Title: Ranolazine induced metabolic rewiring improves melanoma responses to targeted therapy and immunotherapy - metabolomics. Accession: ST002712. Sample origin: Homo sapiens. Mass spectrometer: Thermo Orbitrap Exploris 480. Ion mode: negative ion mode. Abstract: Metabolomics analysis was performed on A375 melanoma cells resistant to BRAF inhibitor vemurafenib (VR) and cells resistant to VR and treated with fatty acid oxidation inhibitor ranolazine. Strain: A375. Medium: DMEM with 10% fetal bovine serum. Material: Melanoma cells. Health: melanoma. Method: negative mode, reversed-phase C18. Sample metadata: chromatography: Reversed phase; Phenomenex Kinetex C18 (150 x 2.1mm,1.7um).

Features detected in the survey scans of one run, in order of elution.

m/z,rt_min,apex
641.573,2.93,1.0e5
97.327,2.93,7.7e4
369.258,2.93,5.8e4
273.134,2.93,5.6e4
470.261,2.94,2.8e5
454.273,2.94,8.3e4
777.556,2.94,7.1e4
201.113,2.94,6.9e4
159.942,2.94,6.2e4
126.905,2.94,5.0e4
535.403,2.94,1.4e5
343.267,2.94,9.6e4
240.077,2.94,7.5e4
102.957,2.94,6.2e4
813.547,2.94,5.3e4
366.222,2.94,5.2e4
401.291,2.95,5.0e5
216.854,2.95,3.5e5
377.290,2.95,2.1e5
455.211,2.95,1.7e5
443.259,2.95,1.6e5
196.029,2.95,1.4e5
394.262,2.95,1.2e5
424.274,2.95,1.0e5
73.030,2.95,9.3e4
103.004,2.95,9.2e4
131.990,2.95,9.1e4
860.538,2.95,6.8e4
185.118,2.95,6.5e4
115.051,2.95,6.4e4
677.449,2.95,6.2e4
78.986,2.95,6.0e4
273.098,2.95,5.9e4
302.073,2.95,5.3e4
146.966,2.95,6.4e4
248.080,2.96,1.2e5
160.911,2.96,5.0e4
416.310,2.96,5.6e5
393.260,2.96,4.3e5
311.296,2.96,2.1e5
